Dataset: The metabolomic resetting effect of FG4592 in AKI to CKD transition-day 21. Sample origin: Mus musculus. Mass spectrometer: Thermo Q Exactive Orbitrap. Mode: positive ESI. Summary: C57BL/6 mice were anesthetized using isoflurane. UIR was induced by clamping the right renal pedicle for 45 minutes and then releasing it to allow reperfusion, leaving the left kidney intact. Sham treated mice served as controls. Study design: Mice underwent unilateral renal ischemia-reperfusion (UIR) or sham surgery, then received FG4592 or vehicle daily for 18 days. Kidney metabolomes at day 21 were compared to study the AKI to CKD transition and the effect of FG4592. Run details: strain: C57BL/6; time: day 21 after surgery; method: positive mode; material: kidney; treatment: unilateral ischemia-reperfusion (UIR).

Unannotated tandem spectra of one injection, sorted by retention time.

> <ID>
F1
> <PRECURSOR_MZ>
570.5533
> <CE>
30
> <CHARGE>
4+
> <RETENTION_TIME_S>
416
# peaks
185.0919: 14;
201.0868: 21;
209.0920: 17;
213.0867: 38;
215.1386: 30;
226.1181: 61;
240.1336: 48;
242.1861: 23;
243.1335: 14;
244.1286: 37;
275.2066: 24;
344.1272: 35;
373.1753: 17;
388.2902: 23;
415.1625: 25;
457.3123: 20;
544.2095: 18;
561.3525: 26;
567.2396: 17;
585.2515: 100;
585.4035: 15;
586.2542: 28;
603.4178: 20;
616.8708: 16;
625.8734: 15;
682.4184: 17;
716.2917: 32;
719.4075: 15;
731.5082: 17;
782.4586: 18;
787.3349: 24;
846.5416: 15;
847.5118: 29;
976.5668: 19;
993.6138: 20;
994.6129: 20
//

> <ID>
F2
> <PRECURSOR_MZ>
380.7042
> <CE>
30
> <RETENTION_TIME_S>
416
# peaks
172.1478: 16;
173.0916: 32;
175.2302: 13;
193.7581: 16;
197.1277: 21;
199.1052: 17;
201.0858: 17;
213.0872: 37;
215.1375: 24;
226.1185: 40;
240.1344: 35;
244.1297: 21;
306.9896: 18;
347.4267: 18;
363.1390: 100
//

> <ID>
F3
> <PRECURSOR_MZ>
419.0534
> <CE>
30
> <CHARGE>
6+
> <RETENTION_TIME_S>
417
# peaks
173.0921: 57;
197.1277: 28;
198.1245: 14;
201.0872: 30;
209.0931: 15;
213.0873: 72;
215.1391: 75;
226.1187: 94;
240.1338: 77;
242.1853: 15;
243.1337: 16;
244.1283: 23;
249.1076: 58;
257.1960: 17;
261.1211: 17;
266.9577: 28;
281.9834: 13;
377.2021: 60;
387.2042: 16;
391.1971: 19;
400.5789: 15;
456.2112: 100;
473.2275: 19;
488.9532: 16;
502.2291: 18;
505.2984: 21;
538.8202: 24;
585.4053: 55;
587.2455: 19;
618.3793: 20;
676.4023: 86;
779.9619: 17;
1164.5248: 18;
1217.9586: 18;
1431.3049: 19;
2104.0618: 22
//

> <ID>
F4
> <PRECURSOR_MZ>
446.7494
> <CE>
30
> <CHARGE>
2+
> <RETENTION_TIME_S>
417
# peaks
65.9641: 3;
68.5736: 3;
70.0657: 100;
71.0689: 3;
72.0813: 3;
84.0811: 7;
86.0970: 14;
91.0578: 4;
91.6114: 3;
92.1076: 3;
102.0553: 5;
104.0531: 4;
129.1024: 16;
149.0228: 4;
181.1149: 6;
195.1128: 23;
213.1224: 23;
243.6386: 47;
244.1394: 5;
292.1661: 7;
310.1745: 5;
318.8407: 3;
360.0289: 4;
361.0294: 5;
389.2183: 46;
390.2219: 5;
472.2070: 3;
486.2713: 6;
583.3196: 5
//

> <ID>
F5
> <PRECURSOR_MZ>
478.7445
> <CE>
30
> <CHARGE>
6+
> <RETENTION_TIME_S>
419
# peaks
201.0866: 25;
209.0929: 24;
213.0864: 36;
215.1391: 42;
226.1182: 100;
240.1334: 65;
241.0822: 35;
244.1307: 17;
330.3812: 17;
344.1255: 25;
380.1298: 21;
455.3219: 19;
456.2065: 34;
779.4147: 35
//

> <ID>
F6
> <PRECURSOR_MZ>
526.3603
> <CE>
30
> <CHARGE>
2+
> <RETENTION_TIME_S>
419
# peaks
81.0702: 4;
84.0812: 8;
86.0968: 3;
102.0915: 100;
103.0949: 5;
123.1167: 11;
128.1066: 5;
129.1021: 3;
166.1588: 3;
184.1694: 4;
202.1073: 10;
284.1851: 5;
334.7263: 7;
375.7662: 10;
385.2701: 9;
467.3469: 3;
485.2818: 5;
526.3602: 7;
567.3646: 4;
585.3734: 5;
868.5501: 10;
869.5580: 5
//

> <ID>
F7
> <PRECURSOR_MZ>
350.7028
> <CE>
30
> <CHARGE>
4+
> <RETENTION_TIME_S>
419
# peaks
102.0916: 100;
103.0950: 3;
115.3787: 3;
120.0808: 20;
123.1167: 51;
127.0864: 6;
129.1022: 28;
145.0498: 3;
155.0817: 5;
166.0850: 4;
184.1692: 3;
193.1384: 62;
193.6396: 11;
202.1075: 50;
213.0862: 3;
234.1768: 11;
284.1852: 13;
302.1953: 27;
324.2165: 5;
334.7259: 26;
335.2285: 6;
345.2377: 5;
385.2693: 3;
410.8989: 3;
434.7800: 17;
435.2780: 5;
448.2545: 4;
485.2865: 10;
550.8260: 3;
585.3715: 16;
586.3730: 3;
685.3982: 6;
977.7567: 3;
1017.2587: 3;
1039.5508: 3;
1163.5106: 3
//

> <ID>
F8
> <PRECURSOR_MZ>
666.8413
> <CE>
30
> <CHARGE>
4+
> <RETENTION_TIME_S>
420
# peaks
187.0713: 28;
189.0869: 22;
199.0710: 14;
215.1024: 21;
217.0817: 22;
227.0659: 84;
245.0764: 28;
247.1282: 15;
258.1079: 25;
286.1030: 20;
288.1186: 30;
298.1027: 10;
316.1135: 100;
317.1156: 11;
369.1399: 10;
387.1494: 33;
502.1776: 12;
551.3285: 10;
603.3342: 10;
773.9338: 12;
774.4351: 11;
830.9792: 11;
858.9761: 10;
860.4637: 10;
864.9911: 10;
908.9969: 13;
909.4915: 12;
938.5184: 18;
939.0146: 14;
982.5324: 21;
1017.0478: 12;
1017.5393: 10;
1033.0551: 11;
1090.0670: 14;
1090.5675: 18;
1091.0792: 13
//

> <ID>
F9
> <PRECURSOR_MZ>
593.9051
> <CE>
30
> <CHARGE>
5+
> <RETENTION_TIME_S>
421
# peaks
207.1124: 21;
209.0914: 15;
213.0871: 42;
215.1386: 17;
226.1180: 78;
230.1130: 14;
240.1339: 49;
244.1290: 49;
261.1568: 15;
318.1098: 11;
344.1264: 11;
530.1902: 30;
569.2559: 100;
570.2546: 14;
585.2499: 14;
590.3372: 11;
632.3393: 15;
644.2698: 13;
650.3533: 17;
656.3560: 17;
656.6900: 15;
658.2875: 12;
700.2957: 12;
757.3075: 15;
773.3163: 35;
774.3077: 15;
818.4370: 14;
853.9695: 16;
864.4705: 11;
882.4811: 15;
886.3557: 39;
887.3652: 37;
975.5221: 13;
1392.8306: 13;
1404.7817: 11;
1844.0825: 13
//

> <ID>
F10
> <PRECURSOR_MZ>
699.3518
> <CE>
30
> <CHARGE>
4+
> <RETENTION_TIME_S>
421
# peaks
199.0708: 14;
215.1028: 18;
217.0820: 18;
227.0659: 82;
229.1186: 13;
241.0804: 12;
245.0763: 30;
258.1078: 20;
259.0917: 25;
286.1028: 17;
288.1190: 30;
304.1132: 9;
316.1136: 100;
317.1158: 15;
369.1398: 10;
387.1500: 38;
502.1779: 11;
713.4131: 9;
732.3779: 10;
838.4550: 13;
838.9551: 9;
860.4744: 11;
895.0058: 12;
908.9905: 9;
960.0261: 13;
989.5081: 10;
1003.0310: 14;
1003.5420: 13;
1016.5342: 13;
1017.0498: 12;
1046.5568: 15;
1047.0505: 21;
1097.5708: 15;
1154.5862: 12;
1155.0836: 14;
1155.5820: 14
//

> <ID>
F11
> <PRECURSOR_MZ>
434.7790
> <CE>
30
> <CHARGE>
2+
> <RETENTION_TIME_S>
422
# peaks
62.0606: 10;
70.0657: 11;
81.0703: 11;
84.0812: 8;
86.0968: 3;
92.6719: 2;
92.6769: 2;
102.0916: 100;
103.0948: 2;
123.1168: 45;
184.1332: 3;
193.1381: 4;
202.1070: 19;
234.1772: 26;
234.6797: 6;
245.1480: 3;
258.4204: 2;
284.1856: 24;
285.1841: 7;
324.2156: 2;
334.7272: 48;
335.2295: 15;
434.7805: 3;
485.2849: 22;
486.2888: 7;
628.4126: 2;
685.3861: 7;
708.9185: 2
//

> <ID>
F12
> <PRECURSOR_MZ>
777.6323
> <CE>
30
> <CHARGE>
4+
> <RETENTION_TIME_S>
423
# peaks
215.1024: 9;
217.0815: 12;
227.0658: 80;
228.0692: 8;
229.1177: 5;
244.0923: 22;
245.0760: 22;
258.1080: 13;
262.1028: 6;
286.1028: 12;
286.1388: 5;
288.1186: 29;
298.1026: 9;
304.1140: 5;
312.1194: 5;
316.1134: 100;
317.1166: 15;
369.1385: 5;
387.1498: 43;
388.1530: 8;
502.1768: 7;
520.1867: 5;
929.5025: 5;
986.0347: 4;
986.5305: 5;
987.0222: 5;
1073.5685: 5;
1078.4836: 5;
1124.0903: 5;
1181.1063: 6;
1181.6064: 8;
1195.6141: 5;
1237.1206: 4;
1245.6287: 6;
1246.1252: 8;
1246.6272: 5
//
